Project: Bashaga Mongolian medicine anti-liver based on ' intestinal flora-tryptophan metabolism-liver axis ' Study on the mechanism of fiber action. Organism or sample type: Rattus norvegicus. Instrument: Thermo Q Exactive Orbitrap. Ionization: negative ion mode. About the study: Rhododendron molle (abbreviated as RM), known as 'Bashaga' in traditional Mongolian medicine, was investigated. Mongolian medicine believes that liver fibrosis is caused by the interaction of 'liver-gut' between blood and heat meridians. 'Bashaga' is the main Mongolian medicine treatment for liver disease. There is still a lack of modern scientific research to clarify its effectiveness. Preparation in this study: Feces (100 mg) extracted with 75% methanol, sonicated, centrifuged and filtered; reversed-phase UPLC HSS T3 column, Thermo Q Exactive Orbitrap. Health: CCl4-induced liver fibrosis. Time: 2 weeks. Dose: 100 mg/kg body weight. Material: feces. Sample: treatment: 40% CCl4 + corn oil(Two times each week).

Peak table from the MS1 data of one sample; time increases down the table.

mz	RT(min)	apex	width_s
246.029	2.36	3.1e4	10
275.088	2.40	3.9e4	23
238.002	2.43	7.7e4	14
182.045	2.43	6.3e4	14
355.975	2.43	3.9e4	8
134.864	2.43	3.1e4	29
236.023	2.46	4.6e5	12
202.028	2.46	4.4e5	10
227.936	2.46	2.6e5	10
218.103	2.46	2.2e5	10
473.151	2.46	1.7e5	12
101.023	2.46	1.3e5	10
519.156	2.46	1.3e5	12
536.147	2.46	1.3e5	14
204.087	2.46	1.1e5	12
244.939	2.46	9.9e4	10
217.119	2.46	9.7e4	8
178.017	2.46	9.4e4	8
225.091	2.46	9.4e4	8
163.006	2.46	8.4e4	10
254.034	2.46	8.3e4	10
200.997	2.46	8.0e4	8
200.949	2.46	7.6e4	10
321.130	2.46	7.4e4	10
244.094	2.46	6.5e4	10
335.146	2.46	6.3e4	17
250.039	2.46	6.1e4	10
318.130	2.46	5.9e4	14
349.161	2.46	5.4e4	12
266.070	2.46	5.3e4	8
264.145	2.46	5.2e4	8
163.060	2.46	5.2e4	10
165.022	2.46	4.7e4	8
681.209	2.46	4.7e4	12
591.087	2.46	4.6e4	8
503.162	2.46	4.3e4	14
242.078	2.46	4.3e4	12
261.929	2.46	4.2e4	8
351.115	2.46	4.1e4	10
494.199	2.46	3.9e4	12
195.033	2.46	3.8e4	17
151.006	2.46	3.7e4	8
665.214	2.46	3.7e4	12
487.166	2.46	3.4e4	10
509.128	2.46	3.3e4	8
171.077	2.46	3.0e4	12
187.108	2.50	2.3e5	8
245.078	2.50	2.1e5	8
251.077	2.50	1.7e5	10
184.072	2.50	1.7e5	10
288.120	2.50	1.6e5	14
139.050	2.50	1.6e5	10
140.082	2.50	1.5e5	8
187.072	2.50	1.4e5	8
198.088	2.50	1.3e5	10
254.070	2.50	1.3e5	8
233.972	2.50	1.2e5	8
305.135	2.50	1.2e5	12
209.012	2.50	1.1e5	8
635.204	2.50	9.2e4	12
153.029	2.50	9.1e4	8
150.041	2.50	8.7e4	8
306.113	2.50	8.6e4	10
149.044	2.50	7.7e4	10
309.040	2.50	7.6e4	10
283.998	2.50	7.4e4	8
399.115	2.50	7.2e4	10
215.114	2.50	6.7e4	8
312.055	2.50	6.4e4	10
231.098	2.50	6.2e4	8
228.099	2.50	5.9e4	8
185.045	2.50	5.7e4	6
388.045	2.50	5.6e4	10
311.098	2.50	5.4e4	14
277.039	2.50	5.1e4	8
223.082	2.50	4.6e4	10
238.976	2.50	4.6e4	10
698.198	2.50	4.2e4	10
172.097	2.50	4.1e4	15
319.114	2.50	4.0e4	16
185.056	2.50	3.6e4	14
202.071	2.50	3.0e4	8
291.083	2.50	3.0e4	8
289.936	2.50	3.0e4	8
263.034	2.50	3.0e4	12
262.129	2.53	6.0e4	12
261.145	2.53	4.6e4	11
290.124	2.53	3.7e4	11
546.207	2.53	3.4e4	11
205.028	2.57	9.2e4	9
281.125	2.57	9.0e4	11
190.071	2.57	7.3e4	13
280.104	2.57	7.3e4	11
174.040	2.60	2.7e5	12
275.125	2.60	2.2e5	13
148.043	2.60	1.5e5	10
293.974	2.60	1.3e5	10
273.966	2.60	5.8e4	10
292.966	2.60	4.7e4	8
233.952	2.60	3.5e4	8
